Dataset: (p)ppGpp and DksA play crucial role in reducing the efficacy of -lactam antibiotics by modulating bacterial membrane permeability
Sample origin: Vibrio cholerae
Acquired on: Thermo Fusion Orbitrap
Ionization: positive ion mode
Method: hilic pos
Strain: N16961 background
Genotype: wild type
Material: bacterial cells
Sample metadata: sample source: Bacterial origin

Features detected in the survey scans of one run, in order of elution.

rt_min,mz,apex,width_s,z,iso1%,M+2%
1.81,343.2956,1.6e4,9,-,-,-
1.81,896.0014,1.2e4,7,-,-,-
1.81,895.0031,1.1e4,16,-,-,-
1.81,894.0049,1.1e4,9,-,-,-
1.81,154.0863,1.0e4,19,-,-,-
1.81,519.9866,7.8e3,27,-,-,-
1.81,272.2585,7.2e3,11,-,-,-
1.81,540.3305,6.9e3,27,-,-,-
1.84,150.0550,7.8e4,11,-,-,-
1.84,286.3105,3.1e4,12,-,-,-
1.84,575.9852,8.8e3,18,-,-,-
1.84,758.2220,8.0e3,34,-,-,-
1.84,522.5975,7.5e3,9,-,-,-
1.84,893.0061,6.5e3,7,-,-,-
1.87,312.0960,1.7e4,20,-,-,-
1.87,251.1503,1.2e4,18,-,-,-
1.87,99.0806,8.2e3,35,-,-,-
1.87,452.3218,6.6e3,32,-,-,-
1.90,176.0918,8.2e4,14,-,-,-
1.90,158.0812,5.5e4,27,-,-,-
1.90,170.0812,6.7e3,16,-,-,-
1.93,95.0605,6.9e3,34,-,-,-
1.96,358.9800,9.0e4,257,-,-,-
1.96,148.0969,2.5e4,14,-,-,-
1.96,305.9765,2.4e4,30,-,-,-
1.96,362.9739,2.1e4,30,-,-,-
1.96,121.0397,2.1e4,23,-,-,-
1.96,147.0765,1.6e4,11,-,-,-
1.96,138.0492,1.4e4,18,-,-,-
1.96,722.0163,1.2e4,28,-,-,-
1.96,413.9802,8.6e3,27,-,-,-
1.96,232.2272,7.6e3,9,-,-,-
1.99,723.5318,3.2e4,25,-,-,-
1.99,741.9845,2.9e4,30,-,-,-
1.99,482.3244,1.8e4,11,-,-,-
1.99,91.9665,1.5e4,30,-,-,-
1.99,139.0696,7.0e3,42,-,-,-
1.99,415.9772,6.5e3,14,-,-,-
2.02,728.0052,3.7e4,30,-,-,-
2.02,725.5288,2.1e4,27,-,-,-
2.02,500.0553,1.7e4,18,-,-,-
2.02,566.5192,1.4e4,25,1,44,-
2.02,518.2647,1.4e4,18,-,-,-
2.02,349.5136,1.2e4,27,-,-,-
2.02,483.0202,1.1e4,23,-,-,-
2.02,601.0692,9.6e3,16,-,-,-
2.02,429.0185,9.5e3,18,-,-,-
2.02,880.5443,9.2e3,23,-,-,-
2.02,163.1230,9.0e3,11,-,-,-
2.02,502.0516,8.8e3,12,-,-,-
2.02,252.9733,7.7e3,20,-,-,-
2.02,484.0187,7.0e3,20,-,-,-
2.02,158.9811,6.7e3,30,-,-,-
2.02,521.9838,6.0e3,25,-,-,-
2.05,262.2377,5.0e4,20,1,14,-
2.05,562.5250,4.3e4,27,-,-,-
2.05,139.0503,4.0e4,25,-,-,-
2.05,722.5329,3.2e4,25,-,-,-
2.05,884.5383,2.8e4,27,1,72,64
2.05,718.0221,2.3e4,30,-,-,-
2.05,882.5416,2.3e4,25,-,-,-
2.05,819.0740,2.2e4,18,-,-,-
2.05,303.9794,1.5e4,28,-,-,-
2.05,291.0382,1.4e4,20,-,-,-
2.05,714.0295,1.3e4,27,-,-,-
2.05,449.0493,1.3e4,9,-,-,-
2.05,411.9830,9.6e3,25,-,-,-
2.05,815.0792,8.8e3,12,-,-,-
2.05,377.0137,8.4e3,14,-,-,-
2.05,375.0167,8.4e3,12,-,-,-
2.05,743.9822,8.3e3,25,-,-,-
2.05,559.5295,8.2e3,14,-,-,-
2.05,430.0170,8.1e3,20,-,-,-
2.05,678.9967,7.5e3,23,-,-,-
2.05,79.0292,6.2e3,23,-,-,-
2.08,365.5505,5.5e4,14,-,-,-
2.08,360.9772,5.2e4,35,-,-,-
2.08,312.5472,2.2e4,16,-,-,-
2.08,551.5601,1.9e4,12,-,-,-
2.08,654.0731,1.1e4,16,-,-,-
2.08,482.0218,7.8e3,20,-,-,-
2.08,793.5707,7.4e3,9,-,-,-
2.08,431.0157,6.1e3,14,-,-,-
2.11,181.0376,7.1e4,20,-,-,-
2.11,662.0608,5.2e4,21,-,-,-
2.11,609.0575,4.9e4,18,1,24,38
2.11,364.5520,4.4e4,18,-,-,-
2.11,442.0598,4.1e4,16,1,28,-
2.11,418.5537,3.9e4,16,-,-,-
2.11,473.5542,3.4e4,16,-,-,-
2.11,724.5298,3.1e4,27,-,-,-
2.11,337.0517,2.9e4,16,-,-,-
2.11,883.5397,2.7e4,27,-,-,-
2.11,341.0455,2.5e4,14,-,-,-
2.11,980.0804,2.4e4,18,1,72,65
2.11,356.9826,2.1e4,30,-,-,-
2.11,721.5343,1.9e4,27,-,-,-
2.11,713.5664,1.8e4,16,-,-,-
2.11,560.5280,1.8e4,27,-,-,-
2.11,394.0489,1.7e4,14,-,-,-
2.11,313.5457,1.4e4,20,-,-,-
2.11,505.0482,1.3e4,18,-,-,-
2.11,390.0550,1.2e4,16,-,-,-
2.11,887.5338,1.2e4,23,-,-,-
2.11,616.5271,1.2e4,21,-,-,-
2.11,617.5255,1.1e4,25,1,63,-
2.11,199.9699,1.1e4,25,-,-,-
2.11,183.0347,1.0e4,14,-,-,-
2.11,525.5590,1.0e4,14,-,-,-
2.11,550.5623,1.0e4,12,-,-,-
2.11,725.0497,9.8e3,14,-,-,-
2.11,711.5685,9.8e3,14,-,-,-
2.11,526.5571,9.1e3,12,-,-,-
2.11,452.0450,8.4e3,11,-,-,-
2.14,289.0411,9.0e4,18,-,-,-
2.14,660.0638,7.6e4,20,-,-,-
2.14,658.0667,6.9e4,21,-,-,-
2.14,871.0780,6.6e4,14,-,-,-
2.14,395.0477,6.5e4,20,-,-,-
2.14,232.0438,6.0e4,18,-,-,-
2.14,389.0565,5.6e4,16,-,-,-
2.14,471.5571,5.1e4,16,-,-,-
2.14,339.0486,5.1e4,18,-,-,-
2.14,472.5556,4.9e4,16,-,-,-
2.14,877.0690,4.9e4,12,1,56,23
2.14,563.5235,4.8e4,25,-,-,-
2.14,230.0468,4.6e4,18,-,-,-
2.14,656.0699,4.5e4,16,-,-,-
2.14,603.0664,4.4e4,18,-,-,-
2.14,503.0511,4.4e4,18,-,-,-
2.14,366.5490,4.0e4,14,-,-,-
2.14,419.5523,3.8e4,16,-,-,-
2.14,564.5220,3.8e4,27,-,-,-
2.14,450.0480,3.5e4,18,-,-,-
2.14,344.0415,3.5e4,20,-,-,-
2.14,88.0637,3.5e4,18,-,-,-
2.14,870.0796,3.5e4,18,-,-,-
2.14,495.0629,3.4e4,18,-,-,-
2.14,392.0520,3.1e4,16,-,-,-
2.14,234.0409,3.0e4,18,-,-,-
2.14,71.0372,2.9e4,18,-,-,-
2.14,604.0651,2.9e4,16,-,-,-
2.14,664.0577,2.8e4,20,-,-,-
2.14,474.5526,2.8e4,16,-,-,-
2.14,367.5476,2.8e4,16,-,-,-
2.14,326.3782,2.8e4,9,-,-,-
2.14,549.0647,2.7e4,16,-,-,-
2.14,470.5586,2.7e4,12,-,-,-
2.14,363.5534,2.6e4,14,-,-,-
2.14,417.5554,2.6e4,16,-,-,-
2.14,420.5509,2.6e4,16,-,-,-
2.14,821.0704,2.3e4,18,-,-,-
2.14,397.0447,2.3e4,16,-,-,-
2.14,311.5487,2.3e4,14,-,-,-
2.14,565.5206,2.3e4,27,-,-,-
2.14,979.0816,2.2e4,12,-,-,-
2.14,194.0701,2.0e4,16,-,-,-
2.14,196.0671,2.0e4,16,-,-,-
2.14,553.5574,2.0e4,16,-,-,-
2.14,881.5432,1.8e4,21,-,-,-
2.14,558.0516,1.8e4,18,-,-,-
2.14,552.5586,1.7e4,18,-,-,-
2.14,874.5730,1.7e4,12,-,-,-
2.14,554.5558,1.6e4,16,1,54,-
2.14,817.0769,1.5e4,20,-,-,-
2.14,548.0662,1.5e4,18,-,-,-
2.14,875.5713,1.5e4,18,1,86,-
2.14,90.0608,1.5e4,14,-,-,-
2.14,421.5494,1.5e4,20,-,-,-
2.14,869.0805,1.5e4,18,-,-,-
2.14,714.5639,1.5e4,18,-,-,-
2.14,872.5758,1.4e4,16,-,-,-
2.14,368.5461,1.3e4,18,-,-,-
2.14,978.0830,1.3e4,18,-,-,-
2.14,871.5769,1.2e4,12,-,-,-
2.14,286.0441,1.2e4,16,-,-,-
2.14,469.5602,1.2e4,14,-,-,-
2.14,73.0343,1.0e4,20,-,-,-
2.14,350.5122,1.0e4,23,-,-,-
2.14,710.5711,7.5e3,12,-,-,-
2.14,615.5284,6.9e3,25,-,-,-
2.14,485.0178,6.8e3,18,-,-,-
2.14,403.5155,6.4e3,18,-,-,-
2.14,236.0379,6.0e3,12,-,-,-
2.17,561.5265,3.5e4,27,-,-,-
2.17,720.0192,2.0e4,32,-,-,-
2.17,307.9736,1.8e4,27,-,-,-
2.17,823.0676,1.7e4,16,-,-,-
2.17,726.5277,1.3e4,23,1,67,-
2.17,108.9931,1.2e4,27,-,-,-
2.17,348.5151,1.1e4,25,-,-,-
2.17,197.9729,9.4e3,27,-,-,-
2.17,490.2333,9.0e3,27,-,-,-
2.17,562.3436,9.0e3,23,-,-,-
2.17,456.5186,8.2e3,21,-,-,-
2.17,466.9835,6.5e3,9,-,-,-
2.17,343.0057,6.0e3,7,-,-,-
2.17,144.0656,5.9e3,12,-,-,-
2.20,736.9899,1.7e4,28,-,-,-
2.20,156.9840,1.6e4,34,-,-,-
2.20,173.0921,1.3e4,18,-,-,-
2.20,170.1176,1.3e4,9,-,-,-
2.20,606.3696,8.7e3,18,-,-,-
2.20,584.3568,7.7e3,16,-,-,-
2.23,752.9287,8.2e4,9,-,-,-
2.23,246.0973,5.8e4,23,1,15,-
2.23,758.9198,5.7e4,9,-,-,-
2.23,264.1078,4.2e4,23,-,-,-
2.23,426.2616,1.9e4,14,-,-,-
2.23,628.3827,1.2e4,18,-,-,-
2.23,375.1300,7.7e3,20,-,-,-
2.23,537.1664,6.1e3,25,-,-,-
2.23,306.2427,6.1e3,11,-,-,-
2.26,775.8550,7.6e4,9,-,-,-
2.26,773.8581,6.6e4,9,-,-,-
2.26,777.8522,6.4e4,9,-,-,-
2.26,779.8495,4.0e4,7,-,-,-
2.26,750.9316,3.9e4,9,-,-,-
2.26,360.2016,3.8e4,11,-,-,-
2.26,244.2636,3.6e4,7,-,-,-
2.26,771.8607,3.2e4,11,-,-,-
2.26,167.0452,2.6e4,7,-,-,-
2.26,760.9172,2.5e4,7,-,-,-
2.26,216.1595,1.8e4,28,-,-,-
2.26,781.8467,1.7e4,7,-,-,-
2.26,738.9515,1.5e4,9,-,-,-
2.26,728.4627,1.2e4,46,-,-,-
2.26,235.1190,1.1e4,11,-,-,-
2.26,167.0928,1.1e4,11,-,-,-
2.26,187.1264,8.6e3,50,-,-,-
2.26,284.2949,7.1e3,14,-,-,-
2.29,332.2589,7.3e4,7,-,-,-
2.29,252.1091,5.3e4,16,-,-,-
2.29,796.7844,5.2e4,9,-,-,-
2.29,798.7817,4.7e4,7,-,-,-
2.29,302.0639,4.7e4,11,-,-,-
2.29,331.9768,4.5e4,9,-,-,-
2.29,794.7873,4.0e4,7,-,-,-
2.29,130.0863,3.7e4,14,-,-,-
2.29,817.7138,3.4e4,9,-,-,-
2.29,819.7108,3.3e4,7,-,-,-
2.29,838.6435,3.0e4,9,-,-,-
2.29,815.7167,2.4e4,12,-,-,-
2.29,800.7789,2.4e4,11,-,-,-
2.29,836.6460,2.3e4,11,-,-,-
2.29,821.7085,2.3e4,11,-,-,-
2.29,843.5984,2.3e4,9,-,-,-
2.29,792.7901,2.2e4,11,-,-,-
2.29,801.7394,2.2e4,7,-,-,-
2.29,332.6827,2.0e4,7,-,-,-
2.29,824.6666,1.9e4,7,-,-,-
2.29,780.8107,1.7e4,7,-,-,-
2.29,802.7757,1.6e4,9,-,-,-
2.29,813.7196,1.5e4,9,-,-,-
2.29,823.7053,1.4e4,11,-,-,-
2.29,799.7429,1.3e4,9,-,-,-
2.29,154.0863,1.2e4,9,-,-,-
2.29,192.1747,1.1e4,55,-,-,-
2.29,89.0598,8.8e3,21,-,-,-
2.29,672.4088,8.7e3,9,-,-,-
2.29,115.0876,6.8e3,18,-,-,-
2.31,302.2076,6.5e4,12,-,-,-
2.31,188.8253,4.0e4,14,-,-,-
2.31,240.2686,3.8e4,9,-,-,-
2.31,178.9508,2.8e4,9,-,-,-
2.31,840.6404,2.8e4,9,-,-,-
2.31,842.6374,2.4e4,9,-,-,-
2.31,859.5730,2.3e4,9,-,-,-
2.31,882.4994,1.7e4,11,-,-,-
2.31,878.5048,1.7e4,7,-,-,-
2.31,822.6690,1.6e4,11,-,-,-
2.31,857.5757,1.5e4,14,-,-,-
2.31,340.1636,1.5e4,7,-,-,-
2.31,861.5694,1.5e4,12,-,-,-
2.31,841.6015,1.5e4,11,-,-,-
2.31,880.5017,1.4e4,11,-,-,-
2.31,866.5252,1.2e4,11,-,-,-
2.31,889.4515,1.2e4,7,-,-,-
2.31,864.5279,1.1e4,12,-,-,-
2.31,107.0704,8.0e3,23,-,-,-
2.31,226.1801,6.9e3,23,-,-,-
2.34,318.7197,4.3e4,12,-,-,-
2.34,244.7869,4.2e4,12,-,-,-
2.34,332.2535,3.9e4,7,-,-,-
2.34,470.5792,3.7e4,10,-,-,-
2.34,395.3998,2.9e4,9,-,-,-
2.34,414.6180,2.8e4,9,-,-,-
2.34,392.6520,2.7e4,11,-,-,-
2.34,193.1084,2.5e4,14,-,-,-
2.34,363.7094,2.1e4,9,-,-,-
2.34,466.5846,2.0e4,9,-,-,-
2.34,161.9952,2.0e4,9,-,-,-
2.34,214.2529,1.9e4,9,-,-,-
2.34,454.6053,1.6e4,11,-,-,-
2.34,304.7425,1.5e4,14,-,-,-
2.34,542.5142,1.4e4,7,-,-,-
2.34,863.5669,1.4e4,11,-,-,-
2.34,324.7120,1.3e4,16,-,-,-
2.34,885.4571,1.2e4,9,-,-,-
2.34,124.0223,1.1e4,9,-,-,-
2.34,402.2123,1.1e4,11,-,-,-
2.34,118.0652,7.6e3,55,-,-,-
2.34,136.0757,7.1e3,30,-,-,-
2.34,269.2112,5.8e3,16,-,-,-
2.37,334.6937,6.5e4,10,-,-,-
2.37,338.6877,6.0e4,14,-,-,-
2.37,320.7170,5.4e4,14,-,-,-
2.37,264.7554,5.2e4,14,-,-,-
2.37,410.6232,4.9e4,10,-,-,-
2.37,394.6494,4.5e4,10,-,-,-
2.37,396.6466,4.4e4,10,-,-,-
2.37,484.5559,3.7e4,7,-,-,-
2.37,412.6206,3.5e4,10,-,-,-
2.37,486.5532,3.5e4,10,-,-,-
2.37,322.7146,3.3e4,14,-,-,-
2.37,188.9021,3.1e4,7,-,-,-
2.37,125.0364,2.9e4,7,-,-,-
2.37,119.0605,2.7e4,9,-,-,-
2.37,287.7796,2.6e4,10,-,-,-
2.37,488.5507,2.5e4,9,-,-,-
2.37,408.6261,2.5e4,10,-,-,-
2.37,340.6858,2.4e4,10,-,-,-
2.37,544.5117,2.0e4,7,-,-,-
2.37,361.7123,1.8e4,10,-,-,-
2.37,170.8544,1.8e4,14,-,-,-
2.37,285.2903,1.8e4,10,-,-,-
2.37,199.9511,1.7e4,9,-,-,-
2.37,560.4857,1.6e4,9,-,-,-
2.37,562.4831,1.4e4,7,-,-,-
2.37,378.6753,1.4e4,7,-,-,-
2.37,266.7529,1.4e4,10,-,-,-
2.37,258.1085,1.3e4,12,-,-,-
2.37,398.1308,1.2e4,21,-,-,-
2.37,96.0445,1.0e4,12,-,-,-
2.37,617.1962,8.6e3,19,-,-,-
2.40,304.2331,8.7e4,10,1,24,-
2.40,304.2500,6.9e4,10,-,-,-
2.40,303.9899,6.6e4,10,-,-,-
2.40,302.8934,4.2e4,12,-,-,-
2.40,304.3551,3.6e4,9,-,-,-
2.40,468.5818,3.3e4,14,-,-,-
2.40,304.6080,3.1e4,5,-,-,-
2.40,398.6440,2.0e4,10,-,-,-
2.40,356.3524,1.1e4,17,-,-,-
2.40,91.0538,9.5e3,14,-,-,-
2.43,212.2372,6.2e4,10,-,-,-
2.43,91.0546,3.2e4,12,-,-,-
2.43,303.8910,2.1e4,7,-,-,-
2.43,76.1999,1.8e4,7,-,-,-
2.43,667.6137,1.7e4,7,-,-,-
2.43,282.2216,1.4e4,209,-,-,-
2.43,305.3530,8.8e3,7,-,-,-
2.46,304.2361,7.7e4,11,1,28,-
2.46,304.3638,5.7e4,12,1,23,-
2.46,304.6128,5.7e4,9,1,18,-
2.46,303.9745,1.3e4,9,-,-,-
2.46,248.2220,1.1e4,7,-,-,-
2.46,664.4575,7.2e3,40,-,-,-
2.49,290.8949,4.6e4,10,-,-,-
2.49,484.8678,3.9e4,7,-,-,-
2.49,574.7742,3.4e4,7,-,-,-
2.49,576.7718,3.1e4,7,-,-,-
2.49,382.7988,2.7e4,10,-,-,-
2.49,558.8004,1.9e4,7,-,-,-
2.49,486.8651,1.8e4,7,-,-,-
2.49,310.8637,1.4e4,9,-,-,-
2.49,333.8876,1.4e4,7,-,-,-
2.49,440.7572,1.2e4,10,-,-,-
2.49,650.7044,1.2e4,7,-,-,-
2.49,634.7303,1.2e4,7,-,-,-
2.49,141.1638,7.6e3,10,-,-,-
2.49,106.0653,5.9e3,16,-,-,-
2.52,558.0384,8.0e4,7,-,-,-
2.52,232.9362,7.1e4,7,-,-,-
2.52,308.8662,6.1e4,10,-,-,-
2.52,500.8418,6.0e4,7,-,-,-
2.52,410.9353,5.5e4,7,-,-,-
2.52,218.1751,4.6e4,23,-,-,-
2.52,290.2843,3.6e4,7,-,-,-
2.52,502.8393,3.3e4,7,-,-,-
2.52,428.9072,3.0e4,7,-,-,-
2.52,542.0644,2.6e4,7,-,-,-
2.52,560.7977,2.3e4,7,-,-,-
2.52,414.2153,2.3e4,26,-,-,-
2.52,292.8925,2.1e4,9,-,-,-
2.52,595.9940,1.4e4,9,-,-,-
2.52,456.7314,1.4e4,10,-,-,-
2.52,216.9623,1.0e4,7,-,-,-
2.52,144.9822,6.8e3,14,-,-,-
2.55,272.1003,8.9e4,9,-,-,-
2.55,170.0924,8.4e4,17,-,-,-
2.55,314.3419,5.6e4,9,-,-,-
2.55,222.9770,3.4e4,10,-,-,-
2.55,380.8014,3.2e4,10,-,-,-
2.55,327.1068,3.2e4,21,-,-,-
2.55,296.9096,2.8e4,7,-,-,-
2.55,434.3127,1.7e4,16,-,-,-
2.55,366.8247,1.7e4,10,-,-,-
2.55,346.3104,1.6e4,9,-,-,-
2.55,364.8274,1.6e4,9,-,-,-
